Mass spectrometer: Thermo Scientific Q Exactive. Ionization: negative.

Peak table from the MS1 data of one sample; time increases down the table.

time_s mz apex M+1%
842 603.003 6.4e5 -
842 360.932 6.2e5 -
842 760.078 4.8e5 23
842 118.942 3.9e5 -
842 276.940 3.6e5 -
842 196.994 3.5e5 -
842 516.950 2.6e5 -
842 428.058 1.9e5 -
842 166.983 1.7e5 -
842 251.989 1.6e5 -
842 96.928 1.4e5 -
842 173.009 1.4e5 -
842 341.108 1.3e5 -
842 99.926 1.2e5 -
844 354.061 9.9e5 -
844 458.966 7.4e5 -
844 328.058 6.9e5 -
844 196.983 6.6e5 -
844 380.925 6.4e5 -
844 252.486 6.1e5 -
844 120.016 5.6e5 -
844 442.935 5.1e5 -
844 524.937 4.9e5 -
844 540.053 4.6e5 -
844 376.043 4.5e5 -
844 685.005 4.3e5 -
844 180.041 4.2e5 17
844 197.048 3.5e5 -
844 120.020 3.5e5 -
844 706.988 3.0e5 -
844 420.971 3.0e5 -
844 181.035 2.9e5 -
844 204.970 2.2e5 -
844 260.966 2.2e5 -
844 842.081 2.2e5 -
844 137.027 2.0e5 -
844 401.129 1.8e5 -
844 101.006 1.7e5 -
844 117.001 1.6e5 -
844 584.958 1.6e5 -
844 118.975 1.5e5 -
845 200.054 9.5e5 -
845 142.996 8.2e5 -
845 364.951 7.4e5 -
845 323.028 7.3e5 -
845 669.031 6.8e5 -
845 236.065 6.1e5 -
845 122.022 6.0e5 -
845 606.940 5.1e5 -
845 691.014 4.2e5 -
845 180.037 3.9e5 18
845 121.014 3.9e5 -
845 300.049 3.8e5 -
845 410.061 3.3e5 -
845 398.024 3.2e5 -
845 322.941 3.0e5 -
845 540.968 2.7e5 -
845 236.999 2.5e5 -
845 214.033 2.4e5 -
845 282.057 2.2e5 -
845 96.990 2.1e5 -
845 227.064 2.1e5 -
845 184.092 2.0e5 -
845 176.983 1.5e5 -
845 76.970 1.3e5 -
845 165.050 1.3e5 -
845 256.091 1.3e5 -
845 119.058 1.2e5 -
847 337.082 7.8e5 -
847 338.066 6.9e5 -
847 826.107 6.4e5 -
847 360.048 5.0e5 -
847 446.954 3.8e5 -
847 382.030 3.3e5 -
847 441.066 2.8e5 -
847 466.953 2.7e5 -
847 908.109 2.6e5 -
847 261.059 2.5e5 -
847 125.024 2.3e5 -
847 286.973 2.3e5 -
847 598.954 2.2e5 -
847 548.956 2.1e5 -
847 250.031 1.9e5 -
847 528.957 1.8e5 -
847 318.068 1.4e5 -
847 209.999 1.4e5 -
848 368.977 4.5e5 -
848 82.003 4.3e5 -
848 359.064 4.2e5 -
848 770.946 3.6e5 -
848 852.950 3.4e5 -
848 364.060 1.9e5 -
848 650.985 1.7e5 -
849 333.059 1.0e6 -
849 448.003 9.1e5 -
849 530.006 6.3e5 -
849 688.944 4.9e5 -
849 450.979 4.8e5 -
849 717.965 4.1e5 -
849 627.976 3.5e5 -
